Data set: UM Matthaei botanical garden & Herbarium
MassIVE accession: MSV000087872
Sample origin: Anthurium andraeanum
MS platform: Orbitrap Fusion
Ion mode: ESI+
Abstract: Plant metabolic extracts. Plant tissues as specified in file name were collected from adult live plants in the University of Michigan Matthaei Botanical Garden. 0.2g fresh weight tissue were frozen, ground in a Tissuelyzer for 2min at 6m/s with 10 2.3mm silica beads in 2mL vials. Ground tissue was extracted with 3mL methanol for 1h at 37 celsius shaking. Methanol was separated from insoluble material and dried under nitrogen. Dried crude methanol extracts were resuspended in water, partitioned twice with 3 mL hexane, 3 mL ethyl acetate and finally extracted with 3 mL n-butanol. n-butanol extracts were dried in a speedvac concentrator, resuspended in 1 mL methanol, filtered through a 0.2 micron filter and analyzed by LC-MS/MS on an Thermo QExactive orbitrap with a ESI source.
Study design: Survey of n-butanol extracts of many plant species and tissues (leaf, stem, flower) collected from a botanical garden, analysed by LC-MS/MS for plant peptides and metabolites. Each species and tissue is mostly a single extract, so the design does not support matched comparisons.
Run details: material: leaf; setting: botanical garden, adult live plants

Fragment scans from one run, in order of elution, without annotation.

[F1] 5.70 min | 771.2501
57.9945;15 69.0344;26 78.9162;16 86.0140;16 111.0448;20 129.0548;39 137.0599;344 183.0657;51 279.0632;16 299.0937;21 311.0897;393 337.1094;19 339.0822;18 341.1020;1000 351.1225;26 365.1019;513 377.1045;46 389.1026;54 395.1136;205 407.1125;227 425.1235;289 426.1095;20 443.1331;259 461.1479;31 481.7094;16 493.3285;16 613.0613;19 747.2461;22

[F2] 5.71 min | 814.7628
167.0704;79 175.0389;124 207.0652;1000 208.0685;406 299.0917;52 311.0911;324 312.0944;233 341.1018;591 342.1052;463 343.1079;78 353.1230;534 354.1263;439 355.1300;60 365.1019;429 366.1052;385 367.1084;73 395.1122;192 396.1158;202 407.1123;145 408.1160;177 425.1231;217 426.1262;221 427.1306;49 443.1336;303 444.1370;347 445.1396;69 461.1440;73 462.1482;81

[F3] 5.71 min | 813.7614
129.0548;56 167.0702;58 175.0390;86 207.0652;928 208.0686;73 299.0914;66 311.0912;501 312.0947;80 317.1020;60 337.1071;50 341.1019;1000 342.1054;198 351.1221;41 353.1230;624 354.1263;91 365.1019;723 366.1052;158 377.1010;49 389.1016;75 395.1124;334 396.1161;78 407.1124;271 408.1164;67 425.1230;394 426.1262;92 443.1336;515 444.1369;126 461.1439;134

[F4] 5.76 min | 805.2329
134.0427;7 177.0537;26 232.9342;10 333.0735;21 363.0838;40 393.0500;14 393.0916;67 444.1019;12 447.1075;31 465.1158;289 483.1260;611 483.1962;29 581.1393;15 627.3918;15 685.1906;40 805.2305;1000

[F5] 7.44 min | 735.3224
129.0546;33 129.1275;16 184.0732;180 185.0773;32 299.0934;22 311.0912;210 323.0910;24 339.0878;18 341.1018;1000 351.1248;19 353.1033;23 365.1018;442 377.1031;21 389.1007;115 395.1108;148 407.1121;530 419.1489;146 425.1228;266 443.1330;249 461.1509;56 479.1696;118 487.1610;34 497.1801;451 515.1908;286 607.2068;24 661.2484;65

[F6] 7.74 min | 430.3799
57.0707;15 71.0861;12 81.0706;6 83.0861;7 85.1016;9 95.0859;8 109.1014;5 136.0880;7 149.0957;5 163.1115;20 164.0832;222 164.1147;11 165.0910;458 166.0943;59 175.1121;8 177.0906;14 178.0959;6 191.1066;12 192.1108;6 205.1223;80 206.1259;8 219.1377;9 220.1415;9 234.1558;6 387.3269;6 402.3469;6 430.3799;1000
